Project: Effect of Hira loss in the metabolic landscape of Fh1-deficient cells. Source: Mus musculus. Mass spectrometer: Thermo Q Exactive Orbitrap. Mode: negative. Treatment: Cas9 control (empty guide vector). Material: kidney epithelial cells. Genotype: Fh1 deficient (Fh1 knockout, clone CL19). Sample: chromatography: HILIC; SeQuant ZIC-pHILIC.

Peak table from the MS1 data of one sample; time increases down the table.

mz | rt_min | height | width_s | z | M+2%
172.143 | 4.00 | 2.2e5 | 330 | - | -
155.035 | 4.00 | 1.7e5 | 9 | - | -
130.093 | 4.02 | 2.5e5 | 7 | - | -
297.010 | 4.02 | 2.4e5 | 13 | - | -
418.188 | 4.02 | 1.4e5 | 5 | - | -
344.151 | 4.02 | 1.3e5 | 7 | - | -
701.236 | 4.02 | 1.2e5 | 13 | - | -
194.083 | 4.02 | 1.2e5 | 172 | - | -
199.073 | 4.02 | 1.2e5 | 7 | - | -
201.041 | 4.02 | 1.1e5 | 15 | - | -
199.134 | 4.02 | 9.9e4 | 9 | - | -
299.008 | 4.04 | 2.4e5 | 14 | - | -
550.213 | 4.04 | 2.1e5 | 20 | - | -
282.099 | 4.04 | 2.1e5 | 86 | - | -
510.247 | 4.04 | 2.1e5 | 10 | - | -
391.049 | 4.04 | 1.8e5 | 12 | - | -
210.077 | 4.04 | 1.1e5 | 21 | - | -
217.073 | 4.04 | 1.1e5 | 15 | - | -
312.729 | 4.04 | 9.2e4 | 9 | - | -
111.057 | 4.04 | 8.6e4 | 8 | - | -
82.030 | 4.06 | 2.2e5 | 12 | - | -
128.026 | 4.06 | 1.8e5 | 13 | - | -
126.905 | 4.08 | 9.3e5 | 8 | - | -
189.088 | 4.08 | 1.6e5 | 19 | - | -
422.219 | 4.08 | 1.0e5 | 9 | - | -
360.716 | 4.08 | 7.7e4 | 6 | - | -
314.728 | 4.10 | 1.3e5 | 10 | - | -
145.014 | 4.10 | 1.1e5 | 71 | - | -
203.057 | 4.10 | 1.1e5 | 144 | - | -
215.838 | 4.10 | 9.5e4 | 9 | - | -
316.727 | 4.10 | 7.0e4 | 9 | - | -
268.780 | 4.10 | 7.0e4 | 8 | - | -
355.141 | 4.10 | 6.6e4 | 28 | - | -
94.038 | 4.12 | 9.6e4 | 175 | - | -
131.010 | 4.12 | 7.4e4 | 6 | - | -
190.010 | 4.12 | 7.4e4 | 5 | - | -
303.998 | 4.14 | 2.4e5 | 18 | - | -
317.079 | 4.14 | 2.2e5 | 13 | - | -
130.051 | 4.14 | 1.3e5 | 14 | - | -
361.968 | 4.14 | 9.3e4 | 12 | - | -
244.171 | 4.14 | 6.6e4 | 10 | - | -
140.987 | 4.15 | 3.9e5 | 13 | - | -
107.934 | 4.15 | 8.8e4 | 123 | - | -
122.976 | 4.15 | 7.7e4 | 20 | - | -
209.032 | 4.15 | 7.2e4 | 16 | - | -
253.051 | 4.17 | 2.1e5 | 14 | - | -
264.161 | 4.17 | 8.7e4 | 17 | - | -
294.120 | 4.17 | 7.1e4 | 8 | - | -
165.077 | 4.19 | 1.5e5 | 12 | - | -
195.045 | 4.19 | 1.5e5 | 16 | - | -
237.092 | 4.19 | 8.4e4 | 49 | - | -
170.046 | 4.19 | 7.2e4 | 48 | - | -
125.900 | 4.21 | 1.3e5 | 23 | - | -
174.041 | 4.21 | 8.6e4 | 12 | - | -
79.956 | 4.21 | 8.4e4 | 9 | - | -
130.051 | 4.23 | 1.6e5 | 6 | - | -
121.041 | 4.23 | 7.6e4 | 152 | - | -
208.029 | 4.25 | 9.2e5 | 16 | - | -
139.052 | 4.25 | 2.8e5 | 14 | - | -
191.129 | 4.25 | 7.6e4 | 12 | - | -
178.844 | 4.25 | 7.1e4 | 14 | - | -
141.924 | 4.25 | 6.6e4 | 9 | - | -
130.082 | 4.27 | 2.6e5 | 14 | - | -
224.791 | 4.27 | 1.8e5 | 24 | - | -
83.025 | 4.27 | 1.1e5 | 9 | - | -
342.135 | 4.29 | 2.4e5 | 26 | 1 | -
178.072 | 4.29 | 2.0e5 | 15 | - | -
220.793 | 4.29 | 1.5e5 | 57 | - | -
167.054 | 4.29 | 1.2e5 | 12 | - | -
307.167 | 4.29 | 1.2e5 | 47 | - | -
134.047 | 4.29 | 6.8e4 | 88 | - | -
154.051 | 4.29 | 6.8e4 | 15 | - | -
381.204 | 4.31 | 5.6e5 | 28 | - | -
144.030 | 4.31 | 4.0e5 | 17 | - | -
116.072 | 4.31 | 3.9e5 | 22 | - | -
269.104 | 4.31 | 3.1e5 | 56 | - | -
96.977 | 4.31 | 1.1e5 | 162 | - | -
270.099 | 4.31 | 1.1e5 | 58 | - | -
127.051 | 4.31 | 8.7e4 | 30 | - | -
126.020 | 4.33 | 2.7e5 | 16 | - | -
239.093 | 4.33 | 2.6e5 | 66 | - | -
239.112 | 4.33 | 2.0e5 | 57 | - | -
224.093 | 4.33 | 1.8e5 | 142 | - | -
131.085 | 4.33 | 1.7e5 | 13 | - | -
215.093 | 4.33 | 1.6e5 | 139 | - | -
170.102 | 4.33 | 1.5e5 | 143 | - | -
132.868 | 4.33 | 1.3e5 | 26 | - | -
261.114 | 4.33 | 1.1e5 | 42 | - | -
79.956 | 4.33 | 9.4e4 | 14 | - | -
260.130 | 4.33 | 9.1e4 | 36 | - | -
146.051 | 4.33 | 7.6e4 | 15 | - | -
304.053 | 4.35 | 5.3e5 | 13 | - | -
71.014 | 4.35 | 3.5e5 | 16 | - | -
328.156 | 4.35 | 2.9e5 | 17 | 1 | -
325.157 | 4.35 | 1.8e5 | 16 | - | -
341.176 | 4.35 | 1.4e5 | 13 | - | -
275.093 | 4.35 | 1.2e5 | 33 | - | -
361.039 | 4.35 | 1.1e5 | 9 | - | -
185.057 | 4.35 | 9.3e4 | 9 | - | -
252.136 | 4.35 | 7.5e4 | 46 | - | -
